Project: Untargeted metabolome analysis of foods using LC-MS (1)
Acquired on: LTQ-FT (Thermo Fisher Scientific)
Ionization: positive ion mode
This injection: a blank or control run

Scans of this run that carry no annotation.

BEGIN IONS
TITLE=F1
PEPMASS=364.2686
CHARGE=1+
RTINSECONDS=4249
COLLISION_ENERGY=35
127.1395 210
136.9353 400
158.8024 170
176.0980 349
179.1013 270
193.1694 232
202.7939 144
222.8745 121
225.0838 150
259.0090 166
271.9589 237
279.3024 178
293.2712 250
295.1046 354
313.0595 121
315.3527 244
322.1330 155
327.3526 130
328.1354 288
328.7796 177
346.0435 999
346.8051 373
END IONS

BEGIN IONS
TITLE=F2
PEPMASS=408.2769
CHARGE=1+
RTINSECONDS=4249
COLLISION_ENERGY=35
119.0503 127
195.7751 74
284.2472 108
341.2711 133
350.3981 62
355.2235 306
359.0753 127
362.4244 233
376.8935 102
390.3991 999
391.2574 544
END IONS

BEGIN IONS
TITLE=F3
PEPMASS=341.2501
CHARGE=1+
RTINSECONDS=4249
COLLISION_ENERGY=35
134.9615 28
147.0598 16
163.1328 12
168.8492 14
179.1305 19
209.1323 12
213.2692 15
217.2163 28
231.2390 24
245.1961 14
255.2144 24
259.0970 27
293.3682 15
297.2468 17
299.3731 14
323.2508 999
END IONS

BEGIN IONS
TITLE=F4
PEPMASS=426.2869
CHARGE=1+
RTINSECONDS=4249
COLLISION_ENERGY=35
131.0371 173
138.8654 145
195.0589 433
213.1898 322
297.2275 316
370.2792 305
408.3430 999
417.4204 516
END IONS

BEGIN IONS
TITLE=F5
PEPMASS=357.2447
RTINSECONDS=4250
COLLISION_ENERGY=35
107.0827 16
154.1625 12
173.0320 13
196.9838 19
204.9890 10
208.2491 13
213.2328 11
229.0843 13
257.1577 16
263.2736 83
292.9364 80
322.0139 31
339.2193 999
END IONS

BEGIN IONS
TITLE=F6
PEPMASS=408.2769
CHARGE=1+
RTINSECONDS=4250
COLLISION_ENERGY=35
142.9164 138
183.1995 163
184.9120 178
224.2833 103
229.2304 141
247.0408 133
264.2128 150
267.2918 145
297.3714 96
318.1458 261
323.1698 166
332.6911 115
337.3659 492
341.2506 210
349.0506 123
355.2667 316
359.2834 180
365.7343 202
367.1136 371
373.1680 393
390.2707 999
391.2917 637
END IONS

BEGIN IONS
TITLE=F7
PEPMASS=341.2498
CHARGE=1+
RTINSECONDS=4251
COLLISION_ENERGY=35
120.9446 17
135.1383 22
142.9875 20
147.1135 14
149.0005 18
153.1526 16
161.1087 16
187.1327 19
211.1010 18
227.0256 19
231.2007 11
244.9504 18
247.3135 36
281.1426 21
295.2109 16
299.3295 18
305.3053 38
323.2853 999
END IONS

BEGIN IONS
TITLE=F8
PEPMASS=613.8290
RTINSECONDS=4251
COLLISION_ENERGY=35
176.8500 141
264.0142 185
264.9937 177
309.2542 177
332.8687 386
384.8370 92
391.6548 409
452.1990 116
455.4927 473
457.5117 368
495.7331 246
549.9742 265
554.1171 213
560.2971 66
565.2170 356
568.5671 531
582.2868 530
589.8790 209
595.0870 999
596.2117 295
596.9633 110
604.7854 89
END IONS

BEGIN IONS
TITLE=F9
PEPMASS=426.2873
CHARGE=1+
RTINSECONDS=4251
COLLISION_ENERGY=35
184.9992 76
191.0872 123
194.9377 38
228.1385 74
255.2082 162
277.0428 121
295.9603 79
313.0592 57
368.3978 99
375.2060 31
376.3927 34
379.8764 88
384.9468 78
395.6633 235
408.2958 999
408.9131 177
END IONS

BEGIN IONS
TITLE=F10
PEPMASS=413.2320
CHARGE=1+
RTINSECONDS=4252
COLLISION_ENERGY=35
135.1789 186
171.9494 72
201.2371 290
241.2760 100
253.9811 93
268.8152 96
273.0923 86
279.1405 56
281.1959 91
311.0613 180
313.3688 58
325.2416 248
351.9243 39
355.3505 127
357.7312 60
365.0704 139
367.4408 115
385.8185 256
392.2953 336
395.1858 999
396.4647 239
397.3434 104
END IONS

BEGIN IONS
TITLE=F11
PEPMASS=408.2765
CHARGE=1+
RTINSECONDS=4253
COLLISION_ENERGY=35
164.8802 160
169.1253 49
188.8547 84
233.2570 88
243.2123 39
266.9413 52
277.9990 60
280.2250 53
304.0168 86
331.7816 42
341.1595 61
345.4180 127
354.3791 86
355.2616 37
359.2348 171
367.3488 95
371.9853 87
372.6506 56
380.3975 73
385.3894 158
390.2249 999
391.0362 446
END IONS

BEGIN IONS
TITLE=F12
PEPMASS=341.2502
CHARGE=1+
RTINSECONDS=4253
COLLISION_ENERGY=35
121.0382 15
135.0914 21
149.0521 20
172.8218 15
189.1350 11
239.0656 11
245.2807 42
247.1480 40
305.2271 36
312.0552 13
323.2523 999
324.0134 19
END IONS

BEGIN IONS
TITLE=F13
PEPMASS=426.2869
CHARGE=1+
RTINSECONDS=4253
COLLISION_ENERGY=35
174.9428 570
184.9210 399
323.3606 902
363.3078 454
408.7255 919
417.4685 999
END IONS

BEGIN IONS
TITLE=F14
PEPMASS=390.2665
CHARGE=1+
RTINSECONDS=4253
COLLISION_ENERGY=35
122.9771 14
149.1717 12
180.9313 15
197.1968 11
217.2220 37
250.2247 21
271.1703 11
312.9276 10
327.0541 155
341.2808 999
344.0941 12
355.2650 612
358.8528 163
367.3073 21
371.6805 24
372.7244 545
373.3882 165
381.7141 17
END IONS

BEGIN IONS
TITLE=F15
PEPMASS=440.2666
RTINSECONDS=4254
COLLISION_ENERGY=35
148.9651 86
181.0265 243
182.9219 103
223.2435 115
274.1984 143
292.1666 155
309.3651 111
328.2222 157
337.1326 232
359.3785 110
363.6724 324
385.0302 147
386.4457 251
390.4420 93
397.8436 349
404.4087 355
405.0313 179
409.2463 195
417.8422 331
421.4334 96
422.4163 999
423.4228 227
END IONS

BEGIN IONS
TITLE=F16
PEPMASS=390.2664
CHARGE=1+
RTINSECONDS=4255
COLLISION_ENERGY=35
124.9400 24
133.0102 29
134.1296 22
179.1120 19
241.2866 29
277.1445 27
301.1889 19
306.3049 23
308.1223 25
323.1265 60
326.2005 19
337.3055 21
341.2540 999
344.9286 46
348.8886 97
353.4381 20
354.4386 95
355.1638 399
355.7742 23
359.0951 165
372.2061 216
373.1818 202
END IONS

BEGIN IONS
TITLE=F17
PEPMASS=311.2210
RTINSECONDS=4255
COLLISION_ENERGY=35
135.1277 40
136.9202 20
143.1606 14
177.2266 15
178.9586 14
183.1946 24
195.0307 14
197.2027 17
198.0315 17
211.1325 38
223.0072 41
227.2420 24
229.9435 16
233.2396 22
247.1732 40
253.0726 42
257.1675 17
265.2022 58
270.1873 26
275.2036 103
283.1259 20
293.2614 999
END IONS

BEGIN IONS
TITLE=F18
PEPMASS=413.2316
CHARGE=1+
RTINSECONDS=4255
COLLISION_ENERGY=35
150.0414 56
158.9743 155
231.0853 65
233.0827 81
237.1006 61
239.2854 52
241.2559 111
255.2477 216
268.0777 51
269.2648 124
271.2425 137
291.1952 123
297.2599 101
311.0978 96
319.1834 88
340.9081 75
367.3582 60
371.3338 56
377.7835 292
380.9258 146
391.1474 51
395.3978 999
END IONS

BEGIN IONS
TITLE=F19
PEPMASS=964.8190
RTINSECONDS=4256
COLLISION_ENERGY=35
826.7800 999
END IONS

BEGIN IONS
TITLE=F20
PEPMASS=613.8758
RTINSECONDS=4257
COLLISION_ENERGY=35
257.1769 141
301.0825 188
309.2889 553
335.3413 999
412.9202 130
471.4893 161
553.6627 360
556.0577 129
567.9745 841
576.9378 394
596.2045 550
END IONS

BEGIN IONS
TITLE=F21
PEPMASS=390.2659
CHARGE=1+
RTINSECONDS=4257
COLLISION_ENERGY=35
197.1528 40
208.1662 15
224.8677 52
235.0996 57
250.1918 74
253.0255 72
255.0669 61
265.0750 78
299.0888 71
309.0807 31
323.3779 98
330.2772 57
341.3433 831
343.2805 48
355.2023 999
358.8163 38
366.9875 75
368.7224 23
370.1328 14
372.3383 227
373.1548 833
375.1957 49
END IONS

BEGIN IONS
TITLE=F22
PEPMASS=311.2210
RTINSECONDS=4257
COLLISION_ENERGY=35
108.9169 17
120.9074 11
144.8437 12
169.0759 20
177.1702 16
189.1339 14
197.1481 20
209.1534 15
211.2355 45
225.1584 11
226.8291 14
227.7672 14
233.2725 11
235.1667 37
237.0967 15
253.0960 59
265.2300 17
270.1866 10
275.2000 155
283.0633 22
293.1899 999
293.8104 24
END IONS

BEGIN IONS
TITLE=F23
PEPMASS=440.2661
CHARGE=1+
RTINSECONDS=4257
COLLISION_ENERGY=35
173.2020 124
215.2277 147
237.1989 490
241.0927 284
249.2117 123
275.1811 919
320.9677 559
353.1891 182
353.9491 216
365.6935 399
375.7451 332
386.3870 405
387.0640 335
391.3019 165
395.9269 318
405.2106 999
423.2335 711
431.8015 193
END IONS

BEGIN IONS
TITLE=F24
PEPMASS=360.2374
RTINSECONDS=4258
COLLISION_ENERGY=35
122.9647 261
137.0983 262
138.9977 336
149.1121 269
153.0008 311
181.0586 456
193.1815 247
197.0488 272
209.2689 594
213.1277 361
223.1779 463
241.2319 385
255.0083 250
257.3144 255
265.1945 541
289.3388 793
311.1497 334
324.8394 999
341.3877 885
342.1760 464
342.9431 416
351.8329 329
END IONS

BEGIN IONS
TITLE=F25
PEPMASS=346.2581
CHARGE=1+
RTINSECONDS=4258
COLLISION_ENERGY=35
132.8282 108
185.0944 215
187.0016 176
201.0758 185
209.0211 133
211.0614 786
215.2231 161
223.2842 129
231.1373 132
233.2919 113
239.1944 294
240.9734 288
253.1708 133
293.2563 745
297.2565 521
299.7032 203
310.2701 279
311.2167 179
315.3620 118
327.6818 515
328.3828 999
329.2193 222
END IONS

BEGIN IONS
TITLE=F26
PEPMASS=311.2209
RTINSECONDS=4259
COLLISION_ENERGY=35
137.0750 17
142.9386 11
151.0692 27
169.1546 15
179.1931 22
183.1577 14
195.0053 30
197.2280 31
209.0332 23
232.8373 11
235.2357 35
239.2061 20
247.2339 14
251.0618 22
253.2173 73
257.2245 20
265.3335 39
269.8698 18
275.0984 80
283.1551 77
293.1896 999
303.1522 32
END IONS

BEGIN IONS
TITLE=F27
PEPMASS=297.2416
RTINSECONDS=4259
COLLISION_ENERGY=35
107.0237 20
123.0929 31
148.9968 48
169.1739 11
192.9817 64
211.2130 18
223.2362 109
237.3015 12
239.2370 60
255.2972 11
256.0295 11
261.0490 28
279.1422 999
279.7561 35
END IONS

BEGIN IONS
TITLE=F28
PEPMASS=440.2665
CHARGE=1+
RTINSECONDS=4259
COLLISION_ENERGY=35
219.1166 850
423.1868 515
431.9637 999
END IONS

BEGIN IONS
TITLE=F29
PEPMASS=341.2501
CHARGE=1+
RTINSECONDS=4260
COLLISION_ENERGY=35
218.9763 10
247.2892 21
268.9597 10
307.2961 51
325.2409 999
334.2740 14
END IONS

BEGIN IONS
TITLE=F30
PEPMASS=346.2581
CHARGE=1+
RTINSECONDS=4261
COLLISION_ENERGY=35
149.0767 219
151.1677 142
160.8380 149
168.9733 149
183.0625 117
191.1201 338
193.2097 225
209.1275 111
211.2211 142
219.0434 201
225.1269 154
231.1964 111
235.1067 237
237.1396 229
239.1142 170
257.2722 253
269.3312 472
275.2057 999
293.1491 915
297.1232 420
300.2687 414
311.0938 169
END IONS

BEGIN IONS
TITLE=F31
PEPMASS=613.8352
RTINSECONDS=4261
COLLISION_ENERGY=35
229.2883 61
300.1557 119
309.2165 68
325.1741 75
353.2452 121
356.2426 162
384.2344 355
385.1774 88
415.1580 207
415.9589 81
429.2935 117
455.2226 111
467.2437 78
469.4360 144
496.1302 185
534.2335 451
545.3043 69
556.4045 61
577.1762 247
585.2892 150
595.7203 999
604.8602 493
END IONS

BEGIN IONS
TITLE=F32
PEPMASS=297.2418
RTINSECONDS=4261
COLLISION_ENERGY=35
138.9318 27
140.8304 44
149.1901 54
162.9871 28
179.1843 25
196.7733 32
197.9678 25
219.0861 57
221.1941 40
225.2699 77
239.2047 271
256.3136 32
257.2194 43
261.1463 41
279.3163 999
END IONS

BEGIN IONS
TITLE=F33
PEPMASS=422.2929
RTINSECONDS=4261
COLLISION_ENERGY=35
133.1400 50
141.1879 141
167.0178 160
203.0460 155
213.1427 52
237.0126 53
241.1795 66
246.0919 258
283.3183 164
337.2633 999
348.2374 84
355.1927 384
359.2094 137
364.1598 148
368.2546 89
371.0786 83
372.8876 192
377.1726 197
387.0012 461
390.3098 122
398.2280 127
403.7060 243
END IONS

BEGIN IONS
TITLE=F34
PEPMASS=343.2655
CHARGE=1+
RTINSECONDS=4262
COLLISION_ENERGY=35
123.1374 11
211.1599 14
297.2877 13
307.1848 34
325.2664 999
END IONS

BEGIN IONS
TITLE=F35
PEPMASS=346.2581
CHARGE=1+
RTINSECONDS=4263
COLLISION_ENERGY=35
135.1287 86
151.1181 72
183.1492 120
185.1531 69
207.1027 113
215.2563 62
223.1119 74
225.1694 139
235.1677 63
239.1278 63
241.0964 513
251.1631 90
262.0527 62
275.2864 999
293.2734 364
297.3397 76
299.9152 74
311.0648 192
315.1012 81
328.0270 703
329.0337 398
332.1151 107
END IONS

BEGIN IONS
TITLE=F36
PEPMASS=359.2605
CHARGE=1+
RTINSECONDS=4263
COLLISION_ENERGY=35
120.9086 295
137.1715 46
251.0897 384
265.3094 118
275.0024 71
292.9214 95
296.2544 35
310.3680 89
316.9593 205
323.2008 193
328.0733 57
331.8415 46
341.3846 999
342.3535 125
343.2072 28
END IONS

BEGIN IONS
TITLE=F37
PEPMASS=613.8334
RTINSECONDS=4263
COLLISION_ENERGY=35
225.2584 234
239.0576 55
265.2063 96
288.3320 131
315.9229 301
333.4016 283
357.0575 342
448.2217 145
454.9644 200
473.3740 79
542.1182 124
553.2021 103
558.0630 89
560.2554 103
563.2624 999
583.6058 68
595.3619 499
596.6716 116
END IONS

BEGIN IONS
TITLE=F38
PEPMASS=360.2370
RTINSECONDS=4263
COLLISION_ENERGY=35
136.9720 148
155.0788 267
166.8764 190
180.2018 111
201.2520 69
202.8228 178
240.9365 77
251.9364 112
253.1471 98
265.2664 124
271.2454 132
275.0740 132
281.0354 151
289.0692 157
293.1772 221
297.1354 80
307.2928 243
311.0247 96
314.3469 78
329.0609 281
342.1432 999
343.0930 174
END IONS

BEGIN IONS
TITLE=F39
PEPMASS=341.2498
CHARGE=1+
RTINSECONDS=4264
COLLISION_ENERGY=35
161.0717 25
195.2230 52
280.1850 38
307.3123 40
308.0896 38
309.1857 39
324.6682 95
325.3619 999
END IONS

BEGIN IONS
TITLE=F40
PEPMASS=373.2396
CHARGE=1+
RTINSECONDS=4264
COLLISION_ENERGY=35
161.0919 60
167.1060 32
185.0352 77
196.9527 233
205.2017 118
228.9673 150
236.2758 58
269.1369 59
279.1613 143
283.9937 66
298.0930 53
299.1682 165
308.9695 47
313.2149 59
317.1380 51
327.3492 74
337.2082 82
341.3818 74
345.1551 66
354.6990 106
355.3390 999
356.4212 91
END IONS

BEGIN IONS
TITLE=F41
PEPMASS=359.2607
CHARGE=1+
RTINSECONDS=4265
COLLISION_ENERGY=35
135.1118 13
169.0198 20
186.8563 36
229.1156 36
246.8458 23
265.0847 47
285.0575 47
287.3254 32
291.0103 36
310.1696 62
313.9910 27
323.8121 48
327.8771 16
341.3113 999
342.3363 57
END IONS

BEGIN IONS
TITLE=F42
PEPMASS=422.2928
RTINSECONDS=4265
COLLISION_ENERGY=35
147.8309 56
177.1381 59
189.0354 51
192.9837 137
209.0248 142
222.9487 83
243.1982 75
257.2919 198
259.1796 100
265.0155 165
268.7684 138
279.1794 52
283.2578 62
304.2924 121
310.9318 250
337.2091 999
355.3047 310
368.2180 87
373.0922 314
387.4122 79
404.3252 499
405.2016 162
END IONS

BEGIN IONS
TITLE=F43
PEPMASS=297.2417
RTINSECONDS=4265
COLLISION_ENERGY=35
97.0773 12
108.8463 21
112.9351 14
120.9828 15
137.0215 59
139.0342 14
159.1367 11
180.7858 12
195.1254 25
197.0343 59
199.2196 28
208.9997 16
222.8418 10
225.2591 35
226.1819 23
239.2335 143
243.2250 26
279.2579 999
END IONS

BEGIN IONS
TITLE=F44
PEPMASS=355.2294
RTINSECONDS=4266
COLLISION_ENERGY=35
133.0870 46
193.0305 10
213.0569 16
215.0883 32
217.2557 30
243.2842 47
257.1801 19
260.8045 19
293.0764 11
295.1035 16
297.0697 13
309.2119 11
313.8316 235
319.2296 57
323.3083 14
327.2656 26
331.2877 14
337.2888 999
END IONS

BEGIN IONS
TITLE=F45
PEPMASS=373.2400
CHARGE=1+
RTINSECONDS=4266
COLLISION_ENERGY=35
131.1487 59
199.0838 94
211.2439 217
213.1841 140
254.3060 80
279.2778 727
280.8599 209
311.1339 260
324.3790 141
329.2089 234
337.0276 999
354.6568 533
355.3628 608
END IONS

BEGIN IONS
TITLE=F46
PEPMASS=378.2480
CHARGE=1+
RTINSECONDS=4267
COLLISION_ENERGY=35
143.0331 283
154.9327 408
161.8278 468
165.1884 954
166.8385 501
170.9171 743
179.0526 676
195.8578 291
209.1556 343
235.1216 248
237.1999 482
282.0631 325
293.2626 525
307.3112 253
320.1750 615
328.1254 313
329.2089 820
338.1326 261
342.9604 999
350.1380 395
361.3135 454
368.9854 504
END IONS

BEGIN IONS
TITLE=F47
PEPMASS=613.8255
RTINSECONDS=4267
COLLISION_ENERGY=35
258.9886 147
307.1301 327
308.3141 731
357.7490 288
417.8304 596
419.3342 182
433.4522 179
449.4047 451
451.2874 258
473.1697 596
493.2228 173
499.1346 187
533.9858 226
535.4499 275
547.2281 926
567.8625 217
569.6621 812
571.8548 367
575.6181 999
578.0424 231
595.2338 945
596.3918 979
END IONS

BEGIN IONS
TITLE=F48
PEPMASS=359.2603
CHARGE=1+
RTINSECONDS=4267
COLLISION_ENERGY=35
110.9006 15
162.0488 10
187.0107 39
201.8228 49
224.9778 19
251.2908 124
265.3107 42
273.2944 22
291.3063 24
310.1748 16
316.1819 14
318.0214 34
324.2761 64
327.1027 38
341.3107 999
END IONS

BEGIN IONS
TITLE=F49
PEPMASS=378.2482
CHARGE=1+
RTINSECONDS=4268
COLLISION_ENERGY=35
138.9543 66
144.9390 46
153.0207 117
161.1709 108
175.0148 92
177.0984 146
181.1565 49
189.1921 72
195.2439 42
231.0878 151
240.7795 56
244.8134 44
252.0528 99
255.0799 113
278.2072 136
289.0853 66
291.1064 118
304.2518 119
308.1948 58
330.9128 49
346.8472 106
360.4117 999
END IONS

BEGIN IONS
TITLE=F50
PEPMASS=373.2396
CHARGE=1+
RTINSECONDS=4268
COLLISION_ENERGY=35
117.1243 21
122.9714 18
140.9919 56
143.1171 58
171.1250 24
183.0642 51
189.2198 37
211.2699 123
235.9499 25
255.1719 20
265.2179 77
270.0588 90
279.1909 114
281.1190 161
282.1322 119
324.2308 42
327.1994 19
337.2714 235
339.2389 106
342.1190 35
355.1919 999
364.7341 74
END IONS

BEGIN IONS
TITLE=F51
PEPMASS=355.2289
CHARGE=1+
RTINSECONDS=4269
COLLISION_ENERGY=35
147.0998 14
156.9709 11
187.1322 19
199.1051 17
211.1291 16
232.2785 30
243.2481 34
249.1544 16
258.9005 15
266.1844 23
293.2393 12
295.1972 23
297.1808 19
306.8353 11
309.0063 18
313.8806 243
319.3804 52
327.2144 42
332.0016 23
337.2573 999
338.2647 26
345.8304 14
END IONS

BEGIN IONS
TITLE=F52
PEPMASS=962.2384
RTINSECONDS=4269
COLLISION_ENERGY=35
537.4570 264
750.6479 454
851.9904 999
867.8282 697
END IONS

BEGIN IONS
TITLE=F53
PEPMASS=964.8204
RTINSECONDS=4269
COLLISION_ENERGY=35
594.6004 470
650.6306 250
702.2449 217
925.9350 739
927.8688 226
937.7302 214
946.7022 999
END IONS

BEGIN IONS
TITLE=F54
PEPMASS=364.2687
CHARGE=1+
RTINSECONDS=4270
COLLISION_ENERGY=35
118.8794 359
145.0172 827
146.9906 846
153.1160 181
173.1529 291
175.0915 338
201.0641 193
229.0609 756
310.9491 367
319.3829 157
323.0239 181
328.3575 251
329.2176 275
345.7051 999
348.4087 338
355.9936 340
END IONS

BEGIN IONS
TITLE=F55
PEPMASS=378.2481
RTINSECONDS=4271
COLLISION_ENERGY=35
113.1055 128
127.8475 50
137.1571 141
154.9596 95
167.1029 79
175.1386 74
189.2178 61
191.0142 148
197.1556 55
202.1390 83
221.1690 54
228.0447 57
247.1868 85
253.2784 99
257.0563 54
285.0139 58
288.9611 133
329.3242 201
333.3988 58
334.3578 56
336.7216 105
360.7373 999
END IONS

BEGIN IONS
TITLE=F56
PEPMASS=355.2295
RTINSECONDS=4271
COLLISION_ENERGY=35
192.9211 10
197.1868 17
221.0419 20
225.0764 33
253.3057 14
261.2840 12
267.2199 12
281.1268 18
291.8549 20
295.3486 38
301.3410 14
313.7715 373
327.3743 55
331.7039 12
337.2358 999
338.0157 14
340.4049 11
END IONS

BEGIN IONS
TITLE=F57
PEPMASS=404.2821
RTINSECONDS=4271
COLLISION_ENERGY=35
147.1917 44
209.1864 15
226.1044 11
294.9576 20
302.7964 27
337.2572 349
341.1895 73
345.3083 25
355.1426 999
362.7705 31
372.7996 52
384.8198 21
386.0035 40
387.0353 94
395.0646 56
END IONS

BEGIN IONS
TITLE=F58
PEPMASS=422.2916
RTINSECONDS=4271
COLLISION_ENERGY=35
157.0235 144
175.0494 86
227.0915 67
229.0494 149
242.8878 159
259.1642 243
264.9551 96
269.1800 169
278.8165 151
281.1038 110
283.2617 243
297.3119 208
311.2812 163
337.3931 999
355.4285 123
358.0804 181
359.2227 223
368.7722 172
369.4143 138
372.9016 391
385.9557 162
403.7166 315
END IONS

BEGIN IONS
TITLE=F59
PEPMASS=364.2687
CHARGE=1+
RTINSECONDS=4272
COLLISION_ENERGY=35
107.9683 42
120.8918 45
123.1214 147
136.8971 53
153.0822 50
159.1185 103
164.9460 77
183.0349 65
209.0277 50
223.2242 131
241.2314 54
258.8902 68
277.3229 212
277.9865 101
295.1588 140
308.9062 55
315.2118 197
318.0248 48
328.1701 113
338.9167 65
346.2166 999
347.1113 151
END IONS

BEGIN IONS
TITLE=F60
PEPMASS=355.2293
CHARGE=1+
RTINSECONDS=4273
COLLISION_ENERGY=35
149.1502 14
189.0639 16
205.0286 18
229.2255 15
245.0159 47
261.1880 14
263.2791 39
269.2730 52
283.2627 12
303.2148 11
311.3732 31
314.0756 14
316.0919 51
321.2961 58
322.2512 14
325.3536 29
339.3296 999
END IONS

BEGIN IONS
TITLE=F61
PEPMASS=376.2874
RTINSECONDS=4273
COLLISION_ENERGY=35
168.8013 348
179.2037 110
247.0233 110
251.0443 187
271.9590 348
282.1272 358
305.1894 160
312.0286 160
322.8084 421
341.0857 927
358.2502 157
359.0540 999
END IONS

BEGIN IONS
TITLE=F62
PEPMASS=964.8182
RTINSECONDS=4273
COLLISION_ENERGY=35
315.6879 316
437.4030 487
463.9660 178
595.5630 277
813.2019 168
864.2504 452
908.1956 432
911.2812 732
928.4499 727
933.5057 999
936.3859 195
946.3596 198
END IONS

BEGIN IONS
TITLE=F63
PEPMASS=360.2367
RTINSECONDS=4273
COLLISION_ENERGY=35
161.0929 127
184.9272 189
192.1456 110
205.2636 235
207.2465 182
209.1885 114
213.1775 113
237.2620 189
241.0067 158
255.3212 170
257.3137 140
266.2670 289
275.2567 228
293.3362 407
307.1561 129
311.2741 129
313.2259 134
324.8813 939
338.9086 199
341.1761 284
342.4051 999
343.2464 174
END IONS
